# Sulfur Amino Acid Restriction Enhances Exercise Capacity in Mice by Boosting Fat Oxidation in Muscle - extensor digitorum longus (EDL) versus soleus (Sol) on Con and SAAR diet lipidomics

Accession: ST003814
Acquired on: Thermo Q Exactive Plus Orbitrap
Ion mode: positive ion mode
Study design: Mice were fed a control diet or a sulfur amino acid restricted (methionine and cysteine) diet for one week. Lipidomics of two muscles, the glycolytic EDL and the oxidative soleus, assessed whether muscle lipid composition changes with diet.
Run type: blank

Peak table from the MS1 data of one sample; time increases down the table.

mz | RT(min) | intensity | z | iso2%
432.295 | 10.94 | 4.6e4 | - | -
418.243 | 10.94 | 4.6e4 | - | -
304.260 | 10.94 | 4.5e4 | - | -
385.182 | 10.94 | 4.4e4 | - | -
709.601 | 10.94 | 4.2e4 | - | -
399.198 | 10.94 | 4.2e4 | - | -
404.263 | 10.94 | 4.1e4 | - | -
381.187 | 10.94 | 3.9e4 | - | -
785.731 | 10.94 | 3.9e4 | - | -
386.231 | 10.94 | 3.8e4 | - | -
399.357 | 10.94 | 3.8e4 | - | -
367.172 | 10.94 | 3.7e4 | - | -
388.378 | 10.94 | 3.7e4 | - | -
689.019 | 10.94 | 3.7e4 | - | -
271.114 | 10.94 | 3.6e4 | - | -
838.701 | 10.94 | 3.4e4 | - | -
346.221 | 10.94 | 3.1e4 | - | -
341.156 | 10.96 | 8.5e4 | - | -
364.159 | 10.96 | 5.3e4 | - | -
472.217 | 10.96 | 5.1e4 | - | -
309.130 | 10.96 | 4.9e4 | - | -
325.161 | 10.96 | 4.4e4 | - | -
880.190 | 10.96 | 4.1e4 | - | -
397.182 | 10.96 | 3.7e4 | - | -
648.572 | 10.96 | 3.2e4 | - | -
439.229 | 10.96 | 3.1e4 | - | -
432.331 | 10.98 | 7.4e4 | - | -
379.130 | 10.98 | 4.7e4 | - | -
446.274 | 10.98 | 4.4e4 | - | -
568.477 | 10.98 | 4.2e4 | - | -
708.027 | 10.98 | 3.7e4 | - | -
547.403 | 10.98 | 2.8e4 | - | -
414.429 | 11.01 | 1.4e5 | - | -
478.177 | 11.01 | 5.9e4 | - | -
371.100 | 11.01 | 5.8e4 | - | -
848.628 | 11.01 | 3.6e4 | - | -
492.280 | 11.01 | 3.4e4 | - | -
553.893 | 11.03 | 1.1e5 | - | -
593.905 | 11.03 | 5.8e4 | - | -
269.135 | 11.03 | 5.1e4 | - | -
474.305 | 11.03 | 4.3e4 | - | -
621.294 | 11.03 | 4.2e4 | - | -
443.182 | 11.03 | 3.9e4 | - | -
526.482 | 11.03 | 3.4e4 | - | -
297.242 | 11.03 | 3.4e4 | - | -
593.941 | 11.06 | 1.6e5 | 1 | -
533.884 | 11.06 | 1.1e5 | - | -
698.648 | 11.06 | 4.0e4 | - | -
281.099 | 11.06 | 3.0e4 | - | -
702.208 | 11.08 | 6.6e4 | - | -
285.130 | 11.08 | 3.8e4 | - | -
502.336 | 11.08 | 3.7e4 | - | -
690.019 | 11.08 | 3.7e4 | - | -
744.581 | 11.08 | 3.3e4 | - | -
450.269 | 11.08 | 3.1e4 | - | -
705.635 | 11.10 | 8.6e4 | - | -
798.707 | 11.10 | 5.3e4 | - | -
340.258 | 11.10 | 3.9e4 | - | -
562.163 | 11.10 | 3.7e4 | - | -
441.270 | 11.10 | 3.2e4 | - | -
317.323 | 11.13 | 1.0e5 | - | -
518.259 | 11.13 | 5.4e4 | - | -
430.388 | 11.13 | 4.6e4 | - | -
552.243 | 11.13 | 3.8e4 | - | -
325.161 | 11.13 | 3.7e4 | - | -
692.975 | 11.13 | 3.1e4 | - | -
311.145 | 11.15 | 4.8e4 | - | -
252.167 | 11.15 | 3.8e4 | - | -
353.340 | 11.15 | 3.5e4 | - | -
347.291 | 11.17 | 4.8e4 | - | -
460.290 | 11.17 | 4.8e4 | - | -
615.945 | 11.17 | 3.4e4 | - | -
309.202 | 11.20 | 3.2e4 | - | -
462.145 | 11.20 | 3.0e4 | - | -
263.164 | 11.22 | 3.9e4 | - | -
343.172 | 11.22 | 3.8e4 | - | -
538.144 | 11.25 | 5.8e4 | - | -
752.565 | 11.25 | 4.6e4 | - | -
722.394 | 11.25 | 4.6e4 | - | -
710.024 | 11.25 | 4.2e4 | - | -
413.231 | 11.25 | 3.2e4 | - | -
799.767 | 11.25 | 3.1e4 | - | -
744.696 | 11.27 | 4.8e4 | - | -
518.331 | 11.27 | 4.0e4 | - | -
419.225 | 11.27 | 3.4e4 | - | -
550.322 | 11.27 | 3.0e4 | - | -
546.487 | 11.29 | 1.3e5 | 1 | -
462.305 | 11.29 | 4.4e4 | - | -
435.419 | 11.29 | 4.0e4 | - | -
295.226 | 11.29 | 4.0e4 | - | -
506.332 | 11.29 | 3.5e4 | - | -
402.248 | 11.29 | 3.5e4 | - | -
564.358 | 11.29 | 3.3e4 | - | -
335.221 | 11.29 | 2.9e4 | - | -
804.262 | 11.32 | 6.4e4 | 1 | -
591.428 | 11.32 | 3.3e4 | - | -
311.294 | 11.34 | 8.0e4 | - | -
817.257 | 11.34 | 6.8e4 | 1 | -
692.014 | 11.34 | 4.3e4 | - | -
602.353 | 11.34 | 4.2e4 | - | -
483.407 | 11.34 | 4.0e4 | - | -
354.336 | 11.34 | 3.8e4 | - | -
532.384 | 11.34 | 3.8e4 | - | -
367.172 | 11.34 | 3.3e4 | - | -
369.187 | 11.34 | 3.3e4 | - | -
762.671 | 11.34 | 3.2e4 | - | -
746.561 | 11.34 | 2.8e4 | - | -
324.325 | 11.37 | 1.4e5 | - | -
467.445 | 11.37 | 5.3e4 | - | -
449.434 | 11.37 | 4.6e4 | - | -
448.289 | 11.37 | 4.2e4 | - | -
607.957 | 11.37 | 3.7e4 | - | -
752.759 | 11.37 | 3.3e4 | - | -
478.301 | 11.37 | 3.2e4 | - | -
861.669 | 11.37 | 3.0e4 | - | -
308.142 | 11.39 | 1.8e5 | 1 | -
489.427 | 11.39 | 8.9e4 | - | -
644.494 | 11.39 | 5.0e4 | - | -
964.712 | 11.39 | 3.7e4 | - | -
690.018 | 11.39 | 3.4e4 | - | -
744.581 | 11.39 | 3.0e4 | - | -
524.451 | 11.39 | 2.9e4 | - | -
454.461 | 11.41 | 1.2e5 | - | -
480.425 | 11.41 | 4.8e4 | - | -
665.574 | 11.41 | 4.8e4 | - | -
781.457 | 11.41 | 3.5e4 | - | -
593.441 | 11.44 | 4.2e4 | - | -
448.253 | 11.44 | 3.0e4 | - | -
524.503 | 11.46 | 8.2e4 | - | -
755.578 | 11.46 | 6.9e4 | - | -
594.581 | 11.46 | 6.2e4 | - | -
298.310 | 11.46 | 5.5e4 | - | -
549.415 | 11.46 | 5.1e4 | - | -
290.268 | 11.46 | 4.8e4 | - | -
372.346 | 11.46 | 4.7e4 | - | -
422.325 | 11.49 | 1.7e5 | - | -
506.383 | 11.49 | 1.1e5 | - | -
629.560 | 11.49 | 7.5e4 | - | -
507.476 | 11.49 | 6.4e4 | - | -
702.399 | 11.49 | 5.0e4 | - | -
483.234 | 11.49 | 5.0e4 | - | -
764.572 | 11.49 | 4.9e4 | - | -
698.647 | 11.49 | 3.7e4 | - | -
520.435 | 11.51 | 1.4e5 | - | -
819.515 | 11.51 | 1.0e5 | - | -
408.310 | 11.51 | 9.3e4 | - | -
673.586 | 11.51 | 9.0e4 | - | -
532.399 | 11.51 | 8.7e4 | 1 | -
531.270 | 11.51 | 8.6e4 | - | -
473.336 | 11.51 | 8.5e4 | - | -
564.425 | 11.51 | 5.7e4 | - | -
368.424 | 11.51 | 5.5e4 | - | -
703.506 | 11.51 | 5.0e4 | - | -
403.231 | 11.51 | 4.9e4 | - | -
615.454 | 11.51 | 4.7e4 | - | -
520.332 | 11.51 | 4.7e4 | - | -
304.899 | 11.51 | 4.7e4 | - | -
578.440 | 11.51 | 4.3e4 | - | -
420.258 | 11.51 | 4.2e4 | - | -
383.203 | 11.51 | 3.6e4 | - | -
596.222 | 11.53 | 1.5e5 | 1 | -
550.409 | 11.53 | 1.5e5 | 1 | -
261.130 | 11.53 | 1.2e5 | - | -
420.245 | 11.53 | 5.6e4 | - | -
474.341 | 11.53 | 5.5e4 | - | -
527.434 | 11.53 | 4.5e4 | - | -
504.367 | 11.53 | 4.2e4 | - | -
547.287 | 11.53 | 4.0e4 | - | -
391.036 | 11.56 | 1.7e5 | 1 | -
372.256 | 11.56 | 1.6e5 | - | -
269.210 | 11.56 | 5.2e4 | - | -
295.226 | 11.56 | 4.3e4 | - | -
681.494 | 11.56 | 4.1e4 | - | -
660.352 | 11.56 | 3.5e4 | - | -
783.573 | 11.58 | 9.9e4 | 1 | -
458.419 | 11.58 | 6.5e4 | - | -
750.599 | 11.58 | 5.1e4 | - | -
766.529 | 11.58 | 4.9e4 | - | -
470.420 | 11.60 | 1.1e5 | - | -
259.190 | 11.60 | 9.9e4 | - | -
416.372 | 11.60 | 8.2e4 | - | -
456.440 | 11.60 | 6.5e4 | - | -
439.413 | 11.60 | 5.7e4 | - | -
301.140 | 11.60 | 4.7e4 | - | -
492.279 | 11.60 | 3.7e4 | - | -
446.274 | 11.60 | 3.7e4 | - | -
715.597 | 11.60 | 3.7e4 | - | -
284.266 | 11.60 | 3.0e4 | - | -
666.599 | 11.63 | 1.6e5 | - | -
430.258 | 11.63 | 4.4e4 | - | -
612.555 | 11.63 | 3.3e4 | - | -
381.187 | 11.63 | 3.1e4 | - | -
817.642 | 11.65 | 4.9e4 | - | -
727.710 | 11.65 | 4.2e4 | - | -
739.356 | 11.65 | 3.7e4 | - | -
281.247 | 11.65 | 3.6e4 | - | -
708.027 | 11.65 | 3.6e4 | - | -
446.310 | 11.65 | 3.5e4 | - | -
488.321 | 11.65 | 2.8e4 | - | -
532.384 | 11.65 | 2.7e4 | - | -
